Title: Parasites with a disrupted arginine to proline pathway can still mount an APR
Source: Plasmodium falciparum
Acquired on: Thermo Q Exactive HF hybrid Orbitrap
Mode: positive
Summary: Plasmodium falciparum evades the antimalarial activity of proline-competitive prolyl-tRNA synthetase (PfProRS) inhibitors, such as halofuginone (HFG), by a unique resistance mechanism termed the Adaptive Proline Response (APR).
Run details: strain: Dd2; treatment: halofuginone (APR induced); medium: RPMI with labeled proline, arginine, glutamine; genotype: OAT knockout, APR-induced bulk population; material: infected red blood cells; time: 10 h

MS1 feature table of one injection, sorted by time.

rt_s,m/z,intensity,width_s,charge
882,187.225,1.5e6,1,-
882,141.000,1.1e6,4,-
882,144.982,4.9e5,2,-
882,214.083,3.9e5,6,-
882,167.013,4.9e5,3,-
883,199.189,7.3e5,5,-
883,84.960,6.2e5,2,-
884,141.958,1.4e6,3,-
884,130.159,8.4e5,4,-
884,194.115,5.7e5,11,-
884,167.013,4.9e5,2,-
884,197.173,4.8e5,1,-
885,129.139,3.9e5,1,-
885,182.985,3.6e6,1,1
885,118.086,1.2e6,4,-
885,144.982,1.1e6,2,-
885,130.159,8.5e5,1,-
885,146.980,5.3e5,6,-
885,194.154,3.8e5,8,-
886,125.986,1.5e6,2,-
886,118.086,1.2e6,1,-
886,130.159,8.4e5,1,-
886,84.960,5.9e5,3,-
886,100.076,3.5e6,2,1
886,118.065,7.0e5,2,-
886,144.982,5.6e5,4,-
886,167.013,5.5e5,4,-
887,163.133,8.2e5,1,-
887,171.149,3.7e5,7,-
888,187.225,1.4e6,1,-
888,141.000,1.1e6,1,-
888,199.189,6.3e5,1,-
888,158.027,3.3e6,21,-
888,216.085,2.1e6,4,-
889,100.076,3.4e6,3,-
889,141.000,1.1e6,3,-
889,74.096,7.6e5,1,-
889,214.093,7.1e5,1,1
890,279.093,2.0e6,6,-
890,187.225,2.0e6,6,-
890,125.986,1.6e6,4,-
890,118.086,1.3e6,5,-
890,163.133,8.8e5,6,-
890,130.159,8.4e5,5,-
890,84.960,6.3e5,2,-
890,167.013,5.6e5,2,-
890,100.076,3.4e6,2,-
890,158.027,2.6e6,3,-
890,141.959,1.4e6,1,-
890,74.096,8.9e5,1,-
890,118.065,7.2e5,3,-
890,199.189,7.2e5,1,-
891,130.159,8.3e5,3,-
891,167.013,4.9e5,3,-
891,196.170,3.5e6,2,-
891,125.986,1.5e6,2,-
891,141.958,1.4e6,2,-
892,74.096,7.9e5,2,-
892,100.076,3.4e6,2,-
892,84.960,5.7e5,2,-
892,124.087,4.0e5,2,-
892,125.986,1.5e6,1,-
893,216.085,1.9e6,1,-
893,279.093,1.7e6,2,-
893,141.958,1.4e6,1,-
893,214.093,5.8e5,2,-
893,141.000,1.1e6,6,-
893,231.116,1.2e6,16,-
893,118.065,7.5e5,6,-
894,100.076,3.6e6,4,-
894,163.133,8.1e5,2,-
894,124.087,4.1e5,3,-
894,187.225,1.6e6,2,-
894,84.960,6.1e5,2,-
894,197.173,4.9e5,2,1
895,74.096,8.6e5,2,-
895,194.154,3.8e5,10,-
895,100.076,3.4e6,2,-
895,196.170,3.9e6,11,-
895,141.958,2.3e6,2,-
895,171.149,3.8e5,3,-
895,100.076,3.5e6,3,-
895,118.086,1.1e6,6,-
895,144.982,6.4e5,3,-
896,130.159,8.3e5,3,-
896,167.013,5.7e5,6,-
896,197.173,4.5e5,1,-
896,84.960,6.3e5,4,-
896,216.085,1.9e6,9,-
897,125.986,1.5e6,4,-
897,130.159,7.7e5,1,-
898,100.076,3.4e6,2,-
898,141.958,3.2e6,3,-
899,74.096,8.8e5,4,-
899,130.159,8.4e5,2,-
899,199.188,7.0e5,3,-
899,214.093,6.5e5,2,-
899,144.982,2.0e6,1,1
899,187.225,1.8e6,4,-
899,159.969,1.8e6,1,1
899,118.086,1.3e6,4,-
899,113.964,9.1e5,1,-
899,97.969,7.4e5,1,-
899,139.963,5.7e5,1,-
899,287.888,4.5e5,1,-
899,180.990,4.2e5,1,-
899,140.962,3.7e5,1,1
900,84.960,5.5e5,1,-
900,100.076,3.5e6,3,-
900,74.096,8.0e5,1,-
900,163.133,7.1e5,2,-
901,130.159,8.9e5,2,-
902,187.225,1.7e6,2,-
902,125.986,1.6e6,5,-
902,163.133,8.0e5,4,-
902,199.188,7.2e5,2,-
902,167.013,5.5e5,3,-
902,141.000,1.1e6,6,-
902,118.065,7.4e5,3,-
903,182.985,1.1e6,3,-
903,187.225,1.6e6,1,-
904,182.985,8.7e5,1,-
904,74.096,8.1e5,3,-
904,84.960,6.3e5,3,-
904,118.086,1.1e6,2,-
904,141.000,1.2e6,4,-
904,214.095,4.0e5,8,1
904,100.076,3.5e6,1,-
904,216.085,2.1e6,3,-
905,84.960,6.0e5,2,-
905,194.154,4.2e5,15,-
905,100.076,3.5e6,2,-
905,125.986,1.5e6,4,-
905,167.013,5.3e5,4,-
905,130.159,8.2e5,4,-
906,141.958,1.8e6,1,-
906,100.076,3.6e6,1,-
906,118.086,1.2e6,1,-
906,84.960,6.6e5,2,-
907,182.985,3.7e6,1,-
907,144.982,1.1e6,3,-
907,130.159,8.5e5,2,-
907,184.986,4.4e5,1,-
908,158.027,3.4e6,14,-
908,100.076,3.3e6,2,-
908,216.085,2.2e6,5,-
908,231.116,1.3e6,25,-
908,141.000,1.3e6,11,-
908,167.013,4.6e5,2,-
909,74.096,8.8e5,6,-
909,144.982,1.9e6,1,1
909,159.969,1.7e6,1,1
909,118.086,1.4e6,9,-
909,113.964,1.1e6,1,-
909,97.969,9.0e5,1,-
909,139.963,6.6e5,1,-
909,287.888,6.3e5,1,-
909,186.981,4.7e5,1,-
909,180.990,4.6e5,1,-
909,140.961,4.3e5,1,-
909,124.087,4.1e5,2,-
909,138.995,3.8e5,1,-
910,100.076,3.4e6,2,-
910,197.173,5.5e5,2,1
910,125.986,1.5e6,8,-
910,172.133,1.1e6,26,-
910,118.065,7.5e5,4,-
910,167.013,5.2e5,2,-
911,279.093,1.8e6,36,-
911,130.159,9.3e5,4,-
911,84.960,6.1e5,4,-
911,100.076,3.3e6,1,-
911,199.188,7.1e5,4,-
911,124.087,4.2e5,6,-
912,163.133,8.0e5,4,-
912,159.969,6.4e5,3,-
912,130.159,8.4e5,4,-
912,84.960,6.0e5,3,-
912,167.013,5.2e5,2,-
913,158.027,3.0e6,2,-
913,144.982,6.8e5,3,-
913,74.096,9.8e5,5,-
913,167.013,5.6e5,1,-
914,214.093,4.0e5,2,-
914,216.085,2.0e6,2,-
915,199.189,6.4e5,1,-
915,118.065,7.5e5,2,-
915,125.986,1.5e6,1,-
916,167.013,5.1e5,2,-
916,216.085,1.8e6,2,-
917,100.075,3.5e6,3,-
917,158.027,3.2e6,14,-
917,187.225,1.6e6,2,-
917,216.085,1.9e6,4,-
918,144.982,5.3e5,4,-
918,163.133,6.9e5,2,-
918,125.986,1.5e6,5,-
918,130.159,8.2e5,3,-
918,167.013,5.7e5,3,-
918,124.087,4.0e5,8,-
918,100.076,3.4e6,3,-
919,84.960,6.3e5,3,-
920,74.096,7.1e5,2,-
921,100.076,3.3e6,2,-
921,118.065,7.4e5,4,-
921,163.133,7.3e5,3,-
921,199.188,6.9e5,2,-
921,167.013,4.5e5,3,-
921,100.075,3.5e6,2,-
921,206.152,8.9e5,15,2
921,84.960,6.6e5,2,-
921,144.982,5.6e5,2,-
921,141.000,9.8e5,1,-
922,167.013,4.5e5,2,-
923,216.085,1.9e6,2,-
923,141.000,1.1e6,3,-
923,118.065,7.8e5,2,-
923,84.960,6.3e5,2,-
923,194.115,5.8e5,51,-
924,125.986,1.4e6,3,-
924,118.086,1.2e6,5,-
924,130.159,8.0e5,5,-
924,144.982,5.0e5,1,-
924,167.013,4.6e5,1,-
925,84.960,6.3e5,1,-
925,141.958,1.5e6,3,-
925,199.188,7.1e5,4,-
925,144.982,5.5e5,3,-
925,216.085,1.7e6,1,-
925,214.093,6.5e5,1,-
926,141.958,1.5e6,2,-
926,100.076,3.4e6,1,-
926,125.986,1.5e6,3,-
926,182.985,1.1e6,1,-
926,163.133,7.5e5,8,-
926,118.065,7.0e5,4,-
926,84.960,5.6e5,2,-
926,124.087,3.9e5,6,-
926,144.982,5.2e5,1,-
927,216.085,2.2e6,1,-
927,141.000,1.1e6,2,-
927,84.960,6.1e5,3,-
927,215.089,3.9e5,14,-
927,197.173,4.8e5,2,1
927,100.075,3.5e6,2,-
927,167.013,5.3e5,3,-
928,130.159,8.1e5,2,-
928,196.169,3.7e6,2,-
929,100.075,3.7e6,1,-
929,144.982,5.1e5,3,-
929,141.958,1.5e6,3,-
929,231.116,1.2e6,6,-
929,141.000,1.1e6,4,-
930,118.065,7.6e5,2,-
930,100.076,3.4e6,2,-
930,74.096,7.9e5,2,-
931,125.986,1.6e6,2,-
931,167.013,5.0e5,2,-
931,172.133,9.9e5,18,-
931,118.065,7.1e5,2,-
931,196.169,3.8e6,3,-
931,100.075,3.6e6,3,-
932,118.086,1.2e6,2,-
932,74.096,8.3e5,3,-
932,141.958,2.5e6,3,-
933,130.159,9.2e5,9,-
933,163.133,7.4e5,3,-
933,159.969,5.2e5,10,-
933,100.076,3.4e6,1,-
933,84.960,6.2e5,4,-
933,279.093,1.7e6,4,-
933,118.086,1.2e6,2,-
933,167.013,4.7e5,3,-
934,141.958,3.3e6,1,1
934,144.982,9.8e5,3,-
934,146.980,4.4e5,8,-
934,113.964,3.9e5,2,-
935,182.985,2.6e6,3,1
935,144.982,9.9e5,2,-
935,159.969,7.5e5,3,1
935,84.960,5.2e5,3,-
935,196.170,3.7e6,9,-
935,100.076,3.5e6,2,-
935,74.096,8.1e5,1,-
935,146.165,3.7e6,2,-
935,279.093,1.7e6,7,-
935,125.986,1.5e6,7,-
935,118.086,1.3e6,2,-
935,163.133,7.7e5,3,-
935,118.065,7.6e5,5,-
936,199.189,6.0e5,1,-
936,118.086,1.1e6,1,-
936,144.982,6.8e5,2,-
936,146.165,3.9e6,2,-
936,100.076,3.3e6,2,-
937,74.096,8.7e5,2,-
937,167.013,4.4e5,1,-
937,182.985,1.0e6,2,-
937,74.096,8.4e5,1,-
938,84.960,6.1e5,5,-
938,141.000,1.2e6,5,-
938,216.085,2.2e6,4,-
938,231.116,1.4e6,6,-
938,215.089,3.9e5,6,-
939,130.159,8.1e5,2,-
939,163.133,7.4e5,2,-
939,118.086,1.2e6,3,-
939,182.985,1.1e6,2,-
939,74.096,9.2e5,4,-
939,124.087,4.2e5,12,-
939,118.065,7.6e5,4,-
940,141.000,1.2e6,4,-
940,118.065,6.7e5,1,-
940,100.076,3.6e6,5,-
940,141.959,1.5e6,3,-
941,187.225,1.6e6,2,-
941,214.093,7.1e5,1,-
941,125.986,1.4e6,2,-
941,167.013,5.0e5,2,-
941,144.982,4.9e5,1,-
942,118.086,1.1e6,3,-
942,130.159,8.2e5,2,-
943,146.165,3.7e6,2,-
943,125.986,1.5e6,2,-
943,141.958,1.4e6,2,-
943,196.170,3.6e6,2,-
943,74.096,8.0e5,2,-
943,100.075,3.3e6,2,-
944,141.958,1.4e6,1,-
944,100.075,3.5e6,1,-
944,216.085,2.0e6,4,-
944,84.960,6.1e5,3,-
945,130.159,8.7e5,2,-
945,74.096,8.6e5,7,-
945,163.133,7.7e5,6,-
945,118.065,7.1e5,4,-
946,84.960,6.0e5,1,-
946,196.169,3.8e6,3,-
946,100.076,3.4e6,1,-
946,279.093,1.8e6,19,-
946,171.149,3.8e5,2,-
946,125.986,1.5e6,2,-
946,118.086,1.2e6,4,-
946,172.133,1.0e6,12,-
946,167.013,5.7e5,6,-
946,100.075,3.5e6,3,-
947,141.958,1.9e6,3,-
947,182.985,1.2e6,17,-
947,144.982,5.7e5,3,-
947,118.065,6.8e5,2,-
947,125.986,1.5e6,3,-
947,199.188,7.2e5,9,-
948,141.958,1.6e6,13,-
948,144.982,5.2e5,3,-
949,196.169,3.7e6,13,-
949,100.076,3.5e6,2,-
949,84.960,6.1e5,1,-
950,141.000,1.1e6,6,-
950,158.027,1.8e6,1,-
950,125.986,1.5e6,2,-
950,130.159,7.9e5,2,-
950,163.133,7.6e5,3,-
951,100.075,3.5e6,2,-
951,158.027,3.2e6,8,-
951,216.085,2.0e6,7,-
951,141.000,1.1e6,7,-
952,130.159,8.3e5,3,-
952,144.982,5.2e5,4,-
952,100.075,3.4e6,4,-
952,125.986,1.4e6,3,-
952,74.096,8.3e5,3,-
952,118.065,7.1e5,5,-
952,199.189,6.2e5,2,-
952,167.013,5.4e5,6,-
952,124.087,4.0e5,3,-
953,118.086,1.2e6,7,-
953,197.173,4.8e5,1,-
954,100.076,3.2e6,1,-
954,144.982,5.3e5,1,-
955,74.096,7.0e5,2,-
955,125.986,1.4e6,1,-
955,130.159,8.2e5,2,-
956,146.165,3.6e6,4,-
956,172.133,9.6e5,6,-
956,118.065,7.2e5,3,-
956,124.087,3.7e5,4,-
956,118.086,1.1e6,2,-
956,194.115,6.3e5,9,-
956,100.075,3.5e6,1,-
956,199.188,6.9e5,4,-
957,216.085,1.9e6,3,-
957,118.086,1.1e6,1,-
957,74.096,6.9e5,1,-
957,84.960,6.0e5,2,-
958,118.065,7.4e5,1,-
958,163.133,7.0e5,1,-
958,125.986,1.4e6,4,-
958,146.165,3.4e6,2,-
958,84.960,5.3e5,1,-
958,100.075,3.5e6,3,-
959,216.085,2.1e6,2,-
959,118.065,7.5e5,1,-
959,130.159,7.0e5,2,-
959,118.086,1.1e6,3,-
959,130.159,8.4e5,1,-
959,74.096,7.9e5,3,-
960,118.065,6.7e5,1,-
